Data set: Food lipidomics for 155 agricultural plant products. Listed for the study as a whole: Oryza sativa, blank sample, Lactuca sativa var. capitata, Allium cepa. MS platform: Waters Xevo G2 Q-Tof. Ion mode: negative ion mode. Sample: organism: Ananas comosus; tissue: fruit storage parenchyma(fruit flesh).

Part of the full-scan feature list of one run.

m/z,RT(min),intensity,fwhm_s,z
177.908,1.59,4.9e2,2,-
221.844,1.59,4.6e2,5,-
121.044,1.59,3.0e2,2,-
259.880,1.60,3.8e2,3,-
144.927,1.60,2.5e2,2,-
257.815,1.60,2.4e2,2,-
109.043,1.60,6.1e2,3,-
199.803,1.60,2.4e2,5,-
123.057,1.61,2.2e2,2,-
299.200,1.61,2.5e2,2,-
318.720,1.62,5.8e2,2,-
133.922,1.62,4.4e2,2,-
182.837,1.62,3.4e2,2,-
320.714,1.63,6.6e2,6,-
666.051,1.63,4.1e2,2,-
232.940,1.63,2.9e2,2,-
223.907,1.64,3.1e2,2,-
119.027,1.64,3.2e2,2,-
332.948,1.65,2.1e2,3,-
322.719,1.66,7.0e2,3,-
106.041,1.66,2.0e2,4,-
222.910,1.67,4.3e2,2,-
195.810,1.67,4.8e2,4,-
223.901,1.67,3.0e2,2,-
107.020,1.68,6.5e2,1,-
257.824,1.68,3.5e2,2,-
162.840,1.68,2.4e2,2,-
221.846,1.68,4.7e2,3,-
257.883,1.68,3.6e2,3,-
303.197,1.68,3.9e2,2,-
255.827,1.69,5.5e2,2,-
160.842,1.69,2.4e2,4,-
142.884,1.70,2.3e2,3,-
215.935,1.71,2.5e2,2,-
318.724,1.71,2.3e2,2,-
219.848,1.72,5.0e2,2,-
223.896,1.72,2.8e2,3,-
130.043,1.73,2.3e2,2,-
199.803,1.74,3.6e2,5,-
255.818,1.74,3.1e2,2,-
191.021,1.75,4.9e2,2,-
123.056,1.75,2.0e2,6,-
125.875,1.75,1.9e2,3,-
144.881,1.75,3.8e2,2,-
177.915,1.76,4.8e2,2,-
158.976,1.76,3.7e2,2,-
255.822,1.76,3.1e2,7,-
107.025,1.76,2.8e2,3,-
259.879,1.76,3.5e2,2,-
199.809,1.77,2.4e2,4,-
162.837,1.77,2.4e2,1,-
160.846,1.77,2.0e2,2,-
324.710,1.77,3.7e2,2,-
224.907,1.77,2.9e2,4,-
116.925,1.77,2.0e2,2,-
142.878,1.77,1.9e2,3,-
279.908,1.78,1.9e2,4,-
222.910,1.78,3.7e2,5,-
597.311,1.78,3.3e2,4,-
340.204,1.78,2.9e2,3,-
144.876,1.79,5.8e2,2,-
257.823,1.80,4.1e2,3,-
173.009,1.82,3.6e2,5,-
158.976,1.84,4.7e2,5,-
144.879,1.84,3.7e2,5,-
699.388,1.84,2.4e2,2,-
111.009,1.85,2.9e2,2,-
619.292,1.85,2.2e2,1,-
136.051,1.85,2.1e2,3,-
725.388,1.86,5.3e2,3,-
160.842,1.86,3.2e2,5,-
191.020,1.87,5.0e2,2,-
142.883,1.87,4.1e2,4,-
134.020,1.87,2.5e2,4,-
148.055,1.87,4.5e2,1,-
183.947,1.87,2.6e2,1,-
177.912,1.88,4.6e2,6,-
144.884,1.88,3.4e2,3,-
255.826,1.88,2.9e2,2,-
742.394,1.88,2.4e2,2,-
221.841,1.88,6.3e2,7,-
219.908,1.88,2.3e2,3,-
320.713,1.88,5.1e2,3,-
199.805,1.89,6.8e2,2,-
331.945,1.89,5.7e2,2,-
158.979,1.89,4.9e2,2,-
111.007,1.89,3.3e2,1,-
324.707,1.89,2.5e2,3,-
289.018,1.90,3.4e2,3,-
223.897,1.90,3.8e2,4,-
116.928,1.91,2.5e2,2,-
299.203,1.91,2.4e2,3,-
191.021,1.91,6.4e2,2,-
144.876,1.91,3.2e2,2,-
179.911,1.91,2.2e2,2,-
337.058,1.91,2.1e2,2,-
227.792,1.91,2.1e2,3,-
144.923,1.92,4.9e2,1,-
183.946,1.92,2.7e2,1,-
121.041,1.92,3.4e2,4,-
485.268,1.92,3.1e2,1,-
322.717,1.93,6.9e2,5,-
259.876,1.93,2.9e2,2,-
101.932,1.93,2.3e2,4,-
173.009,1.93,2.0e2,1,-
452.283,1.93,3.9e2,2,-
566.351,1.93,1.9e2,2,-
177.909,1.93,5.5e2,3,-
452.273,1.93,4.0e2,2,-
134.031,1.93,2.3e2,2,-
99.925,1.94,4.5e2,1,-
162.838,1.95,2.8e2,2,-
160.840,1.95,3.6e2,5,-
221.845,1.96,6.1e2,2,-
324.708,1.96,3.6e2,3,-
127.957,1.96,2.7e2,2,-
134.018,1.96,2.2e2,1,-
259.818,1.97,2.5e2,2,-
144.882,1.98,4.3e2,1,-
101.932,1.98,2.7e2,2,-
331.946,1.99,5.1e2,3,-
215.935,1.99,4.6e2,2,-
134.865,1.99,2.3e2,3,-
221.838,1.99,5.0e2,2,-
136.049,1.99,2.5e2,1,-
255.825,1.99,4.2e2,3,-
257.818,2.00,2.5e2,2,-
144.924,2.00,2.5e2,1,-
221.900,2.01,6.0e2,4,-
324.717,2.01,4.6e2,2,-
111.009,2.01,4.3e2,2,-
177.912,2.02,4.7e2,4,-
158.978,2.02,2.7e2,2,-
146.939,2.03,3.1e2,2,-
148.050,2.03,2.0e2,3,-
223.838,2.04,2.0e2,2,-
223.902,2.04,2.2e2,3,-
199.806,2.05,4.4e2,2,-
324.709,2.05,4.4e2,3,-
324.715,2.05,3.6e2,3,-
160.843,2.05,3.5e2,1,-
111.010,2.05,2.7e2,4,-
109.038,2.06,5.2e2,4,-
177.915,2.06,4.4e2,1,-
99.923,2.06,3.0e2,2,-
299.203,2.06,2.9e2,3,-
136.052,2.06,2.4e2,3,-
144.879,2.06,4.8e2,2,-
123.053,2.07,4.8e2,1,-
257.821,2.07,3.3e2,3,-
322.716,2.07,5.7e2,4,-
142.882,2.08,3.1e2,3,-
162.842,2.09,4.4e2,2,-
257.881,2.09,2.9e2,2,-
121.040,2.09,2.4e2,4,-
255.823,2.09,4.2e2,4,-
222.910,2.09,3.0e2,1,-
101.935,2.09,3.5e2,3,-
225.801,2.10,2.0e2,2,-
221.843,2.12,5.3e2,4,-
109.037,2.12,5.8e2,2,-
158.977,2.12,5.3e2,2,-
107.027,2.12,4.5e2,3,-
177.915,2.12,4.1e2,3,-
143.951,2.12,2.0e2,3,-
123.059,2.13,2.8e2,5,-
191.019,2.13,7.0e2,1,-
144.923,2.13,4.0e2,1,-
257.821,2.13,2.6e2,3,-
130.044,2.13,2.1e2,2,-
221.902,2.14,6.4e2,2,-
101.934,2.14,2.0e2,4,-
724.350,2.17,3.4e2,4,-
663.345,2.17,2.2e2,6,-
654.367,2.17,1.9e2,4,-
798.313,2.17,2.2e2,4,-
601.345,2.18,5.5e2,2,-
602.334,2.18,2.8e2,4,-
121.041,2.18,2.0e2,6,-
725.353,2.19,6.1e2,4,-
195.813,2.19,6.1e2,12,-
624.390,2.21,3.3e2,6,-
602.343,2.21,3.2e2,7,-
173.011,2.21,3.1e2,3,-
160.842,2.21,2.8e2,7,-
221.899,2.22,3.5e2,4,-
257.827,2.23,4.9e2,3,-
662.340,2.24,4.6e2,7,-
222.905,2.24,4.4e2,1,-
121.037,2.25,4.1e2,4,-
627.371,2.25,5.4e2,3,-
142.883,2.25,3.5e2,6,-
123.056,2.25,2.3e2,6,-
219.846,2.25,6.8e2,2,-
144.925,2.26,2.6e2,2,-
223.901,2.26,2.4e2,2,-
109.038,2.27,4.6e2,3,-
195.814,2.27,5.9e2,2,-
257.817,2.27,5.0e2,2,-
255.819,2.27,3.9e2,4,-
